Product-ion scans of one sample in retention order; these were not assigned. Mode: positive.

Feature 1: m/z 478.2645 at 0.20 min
strong (>30%): 155.070 433.206 478.265
medium (5-30%): 173.083 217.110 389.188 434.209
weak (<5%): 81.046 85.002 91.861 111.045 156.075 390.189

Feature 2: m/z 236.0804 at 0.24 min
strong (>30%): 155.072 213.922 236.080
medium (5-30%): 87.045 111.045 163.030 169.933 173.081 181.040 183.912 185.931 193.100 201.926 203.941 214.089 214.927 219.934 231.933

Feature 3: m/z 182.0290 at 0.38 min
strong (>30%): 113.964 159.013
medium (5-30%): 116.966 130.982 131.974 141.958 144.997 156.997 159.969 160.013 172.952
weak (<5%): 90.948 136.076 154.981 158.017 161.009 165.066 176.945

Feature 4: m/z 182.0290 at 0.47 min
strong (>30%): 113.964 131.974 159.013
medium (5-30%): 116.966 130.982 141.959 144.997 156.997 159.969 160.013
weak (<5%): 90.948 100.112 122.060 123.092 136.076 155.974 158.017 161.009

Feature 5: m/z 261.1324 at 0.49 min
strong (>30%): 132.102 155.070 261.136
medium (5-30%): 83.050 86.098 111.044 114.093 127.077 129.056 149.024 156.074 158.119 173.081 237.912
weak (<5%): 100.077 101.061 113.061 217.110

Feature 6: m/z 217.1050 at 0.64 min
strong (>30%): 155.070 173.081 217.105
medium (5-30%): 83.050 101.060 111.044 129.055 200.043
weak (<5%): 87.045 89.024 89.060 112.048 114.092 127.075 156.073 174.084 194.943 199.096

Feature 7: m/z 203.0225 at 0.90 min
strong (>30%): 185.012 203.022
medium (5-30%): 83.051 99.045 101.060 111.046 114.093 128.953 129.055 141.023 147.067 159.035 159.092 163.942 177.047 185.073 188.073
weak (<5%): 146.963

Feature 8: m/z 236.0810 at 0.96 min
strong (>30%): 88.076 149.071
medium (5-30%): 89.080 155.070 213.923 236.081
weak (<5%): 103.039 114.057 150.075 163.030 169.933 173.081 183.912 201.923 203.938 214.086 231.934

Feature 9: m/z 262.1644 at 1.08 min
strong (>30%): 149.025 155.070 156.076 173.083
medium (5-30%): 75.101 84.961 100.077 111.045 114.093 129.055 132.103 181.219 262.163

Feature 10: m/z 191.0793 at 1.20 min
strong (>30%): 116.966 139.982 149.071 167.977 173.081
medium (5-30%): 83.050 101.060 105.965 111.044 129.055 133.065 147.094 155.070 163.028 168.980 175.050 175.089 191.081

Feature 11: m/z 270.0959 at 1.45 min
strong (>30%): 123.092 270.096
medium (5-30%): 149.073 156.175 186.225
weak (<5%): 84.961 103.077 106.067 108.070 188.082 192.913 266.914

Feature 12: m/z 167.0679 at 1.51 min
strong (>30%): 84.960 116.966 126.091 139.982
medium (5-30%): 80.946 102.972 105.963 115.972 120.982 124.076 127.077 143.999 144.963 149.023 149.073 167.070
weak (<5%): 109.066 123.093

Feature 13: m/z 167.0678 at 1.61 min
strong (>30%): 126.091
medium (5-30%): 84.960 102.971 116.966 127.075 139.982 167.068
weak (<5%): 120.981 123.092 127.095 144.961 149.023 149.071

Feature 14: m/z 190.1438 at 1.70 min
strong (>30%): 116.966 139.982 167.977
medium (5-30%): 105.963 133.065 138.986 140.984 149.071 163.028 166.981 168.980
weak (<5%): 101.061 117.968 154.971 173.083 175.053 181.040 190.146

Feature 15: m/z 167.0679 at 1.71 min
strong (>30%): 126.091
medium (5-30%): 84.960 116.966 123.092 127.075 139.982 149.071 167.068
weak (<5%): 102.971 109.065 120.981 122.060 124.076 127.095 144.961 146.059 149.024 150.055

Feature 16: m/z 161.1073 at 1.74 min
strong (>30%): 139.982 161.107
medium (5-30%): 80.946 116.966 138.986
weak (<5%): 98.956 114.971 115.970 133.076 137.987 146.084

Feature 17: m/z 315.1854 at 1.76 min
strong (>30%): 102.092 123.092
medium (5-30%): 106.065 123.117 124.095 149.071 150.074 166.098 167.118 193.097 315.182
weak (<5%): 103.076 108.068 122.084 125.107 175.086 245.062 271.155

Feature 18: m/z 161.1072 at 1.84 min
strong (>30%): 161.107
medium (5-30%): 116.966 119.061 139.982
weak (<5%): 80.946 98.956 106.065 114.971 115.970 125.060 133.076 137.987 138.986 145.039 146.084

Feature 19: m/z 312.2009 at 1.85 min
strong (>30%): 123.092 149.071
medium (5-30%): 89.060 101.060 103.076 133.086 166.100 273.064
weak (<5%): 87.045 106.067 108.070 117.056 147.103 163.030 308.903

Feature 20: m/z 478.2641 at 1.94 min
strong (>30%): 257.099
medium (5-30%): 155.072 258.107 359.412 360.093 395.031 433.213
weak (<5%): 89.061 150.870 208.781 259.119 334.661

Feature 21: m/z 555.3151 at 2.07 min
strong (>30%): 289.152
medium (5-30%): 145.073 189.066 289.122 290.155

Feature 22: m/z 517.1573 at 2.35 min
strong (>30%): 301.059 319.070
medium (5-30%): 302.062
weak (<5%): 163.027 229.038 273.064 320.073

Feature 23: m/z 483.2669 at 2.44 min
strong (>30%): 167.081
medium (5-30%): 83.086 149.071 168.085 249.159
weak (<5%): 121.076 123.092 193.097 250.163

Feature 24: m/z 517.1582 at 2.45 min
strong (>30%): 301.059 319.070
medium (5-30%): 302.062 320.073
weak (<5%): 203.023 229.038 273.064

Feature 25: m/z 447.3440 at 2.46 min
strong (>30%): 301.059 319.070
medium (5-30%): 182.190 301.027
weak (<5%): 149.073 163.030 183.195 203.026 229.042 247.050 273.069 302.068

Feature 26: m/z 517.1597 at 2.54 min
strong (>30%): 301.059 319.070
medium (5-30%): 302.062 320.073 451.250
weak (<5%): 229.039 273.064 319.035

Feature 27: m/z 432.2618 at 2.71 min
strong (>30%): 103.076 155.070
medium (5-30%): 83.050 111.044 135.047 147.047 147.101 156.073 173.081 179.073 191.073 217.107 389.180
weak (<5%): 95.016 104.079 127.075 129.055 235.099

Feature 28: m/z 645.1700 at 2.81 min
strong (>30%): 163.028 191.023 365.065
medium (5-30%): 119.002 145.017 181.038 192.026 209.033 366.069 383.076
weak (<5%): 84.960 100.991 137.012 164.031 384.079

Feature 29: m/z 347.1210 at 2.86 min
strong (>30%): 347.121
weak (<5%): 155.072 175.045

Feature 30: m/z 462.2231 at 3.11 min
strong (>30%): 123.092
medium (5-30%): 124.095 149.071 166.100 271.155 297.134 314.161
weak (<5%): 106.065 108.068 150.075 155.070 173.083 192.077 272.158

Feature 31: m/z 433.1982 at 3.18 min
strong (>30%): 155.070
medium (5-30%): 83.050 111.044 127.075 129.055 156.073 173.081 217.107 389.180
weak (<5%): 101.060 113.061 123.092 199.096 218.110 261.133

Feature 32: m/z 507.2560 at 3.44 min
strong (>30%): 507.256
weak (<5%): 123.092

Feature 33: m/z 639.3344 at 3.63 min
strong (>30%): 639.335
weak (<5%): 331.131

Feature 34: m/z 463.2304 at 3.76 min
strong (>30%): 463.230
medium (5-30%): 123.092 149.071
weak (<5%): 103.076 106.066 108.070 111.044 124.096 155.072 167.082 173.081 219.076 249.087 268.083 271.155 273.101 297.134 403.157

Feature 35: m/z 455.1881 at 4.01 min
strong (>30%): 455.188

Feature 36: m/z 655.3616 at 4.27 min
strong (>30%): 155.070 156.074 173.081
medium (5-30%): 83.050 89.060 111.044 129.055 133.086 137.060 157.075 174.084 217.107 218.110 261.133 389.180 390.184 433.207 655.371

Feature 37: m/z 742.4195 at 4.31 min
strong (>30%): 155.070 173.081
medium (5-30%): 83.050 89.060 111.044 129.055 133.086 137.060 156.073 174.084 217.107 218.110 261.133 389.180 433.206 477.232 742.421
weak (<5%): 199.096

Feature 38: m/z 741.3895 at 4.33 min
strong (>30%): 155.070 173.081
medium (5-30%): 83.050 89.060 111.044 127.075 133.086 137.060 156.073 199.096 217.107 261.133 389.180 433.206
weak (<5%): 109.065 129.055 181.086 477.232

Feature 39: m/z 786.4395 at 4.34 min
strong (>30%): 155.070 173.081
medium (5-30%): 83.050 89.060 111.044 129.055 133.086 137.060 156.073 199.096 217.107 261.133 389.180 433.206 477.232 786.447
weak (<5%): 127.075 218.110

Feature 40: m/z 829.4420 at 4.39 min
strong (>30%): 155.070 173.081
medium (5-30%): 83.050 89.060 111.044 129.055 133.086 137.060 156.073 199.096 217.107 261.133 389.180 433.207
weak (<5%): 87.045 127.075 181.086 477.232

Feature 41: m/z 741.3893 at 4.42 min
strong (>30%): 155.070 173.081
medium (5-30%): 83.050 89.060 111.044 129.055 133.086 137.060 156.073 199.096 217.107 261.133 389.180 433.206
weak (<5%): 127.075 174.084 181.085 477.232

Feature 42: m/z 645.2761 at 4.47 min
strong (>30%): 149.071 155.070 173.081 193.097 217.107 219.076 365.170
medium (5-30%): 89.060 107.071 111.044 156.073 175.086 220.079 241.097 259.107 281.113 366.173 645.276

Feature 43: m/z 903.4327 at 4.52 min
strong (>30%): 155.070 217.107 259.107
medium (5-30%): 83.050 111.044 129.055 149.071 156.073 173.081 193.097 213.102 231.113 260.111 261.133 303.133 365.170 433.206 649.305

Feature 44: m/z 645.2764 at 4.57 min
strong (>30%): 149.071 155.070 173.081 193.097 217.107 219.076 365.170
medium (5-30%): 89.060 107.070 111.044 175.086 220.079 241.097 255.133 259.107 281.113 366.173 645.275

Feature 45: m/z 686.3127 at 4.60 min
strong (>30%): 155.070 173.081 217.107 219.076
medium (5-30%): 83.050 111.044 156.073 220.079 237.087 261.133 263.102 281.113 389.180 433.206 435.174 477.233 669.286 670.289

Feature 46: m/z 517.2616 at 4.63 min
strong (>30%): 111.044 149.096 155.070 173.081 217.107 517.266
medium (5-30%): 83.050 89.060 102.092 103.076 121.101 129.055 133.086 156.074 177.091 239.128 261.133 289.037

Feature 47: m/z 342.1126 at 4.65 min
strong (>30%): 240.232 342.115
medium (5-30%): 89.060 103.076 119.002 133.088 149.071 155.072 163.030 181.038 193.100 219.076 219.174 230.081 243.070 273.064 278.284 291.074

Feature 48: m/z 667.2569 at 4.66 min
strong (>30%): 667.258
medium (5-30%): 155.070 173.081 217.107 219.076
weak (<5%): 89.060 103.076 111.044 133.086 225.043 245.102 261.133 281.114 345.153 389.180 433.206 493.215 519.193

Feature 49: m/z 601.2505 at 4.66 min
strong (>30%): 149.071 155.070 173.081 193.097 219.076
medium (5-30%): 89.060 103.076 111.044 156.073 175.050 175.089 217.107 220.080 259.107 261.133 321.144 365.170 435.175

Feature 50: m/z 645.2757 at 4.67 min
strong (>30%): 149.071 155.070 173.081 193.097 217.107 219.076 259.107 365.170
medium (5-30%): 89.060 107.071 111.044 220.080 241.097 261.133 281.113 323.114 366.173 645.275

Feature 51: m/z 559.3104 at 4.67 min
strong (>30%): 167.081 359.134
medium (5-30%): 83.086 123.092 149.071 168.085 315.145 360.137 441.213
weak (<5%): 155.070 249.160 442.216

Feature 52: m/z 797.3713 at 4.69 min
strong (>30%): 155.070 173.081 259.107
medium (5-30%): 83.050 111.044 149.071 156.073 175.050 193.097 213.102 217.107 231.113 241.097 260.111 303.133 433.207 475.207 797.369

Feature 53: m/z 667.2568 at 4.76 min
strong (>30%): 667.258
medium (5-30%): 155.070 173.081
weak (<5%): 83.050 103.077 111.044 217.107 219.076 261.133 345.153 389.180 405.163 433.206 435.184 493.214 501.185 519.193 623.267

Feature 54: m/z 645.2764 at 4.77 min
strong (>30%): 111.044 149.071 155.070 173.081 193.097 217.107 219.076 259.107 365.170
medium (5-30%): 89.060 107.071 175.050 213.102 220.079 255.134 261.133 281.113 323.113

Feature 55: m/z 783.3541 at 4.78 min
strong (>30%): 111.044 155.070 173.081 217.107 259.107 401.180
medium (5-30%): 83.050 99.044 129.055 149.071 185.081 193.097 213.102 229.107 365.171 433.206 617.279 783.355

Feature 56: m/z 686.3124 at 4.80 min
strong (>30%): 155.070 173.081 217.107 219.076
medium (5-30%): 111.044 156.073 220.079 237.087 261.133 263.102 281.113 325.139 389.180 433.206 435.175 477.232 669.286 670.289

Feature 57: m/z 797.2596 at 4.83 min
strong (>30%): 251.080 361.117
medium (5-30%): 155.070 163.028 252.083 255.053 273.064 317.090 362.120 471.153 472.156
weak (<5%): 87.045 130.159 173.081 181.038 217.107 291.075 577.216

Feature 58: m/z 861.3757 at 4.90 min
strong (>30%): 149.071 155.070 193.097 217.107 219.076 259.107
medium (5-30%): 83.050 107.070 111.044 156.073 173.081 175.050 175.086 213.102 261.133 323.113 365.170 433.206

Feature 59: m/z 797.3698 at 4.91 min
strong (>30%): 155.070 259.107
medium (5-30%): 83.050 111.044 129.055 149.071 156.073 173.081 193.097 213.102 217.107 231.112 241.097 260.111 303.133 365.170 433.206 797.369

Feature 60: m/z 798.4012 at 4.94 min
strong (>30%): 155.070 173.081
medium (5-30%): 83.050 89.060 111.044 129.055 156.073 193.097 217.107 231.112 259.107 260.110 261.133 303.133 433.206 781.384
weak (<5%): 149.071 389.180

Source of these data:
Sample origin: Homo sapiens
MS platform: Q Exactive
Preparation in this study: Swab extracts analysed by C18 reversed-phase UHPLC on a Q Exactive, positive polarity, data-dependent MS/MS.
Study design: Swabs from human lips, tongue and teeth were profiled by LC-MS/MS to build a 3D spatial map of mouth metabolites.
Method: C18 RP-UHPLC, Q Exactive, positive mode
Material: mouth swab
Dataset: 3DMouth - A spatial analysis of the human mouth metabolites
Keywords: Human, Swab, Mouth, Teeth
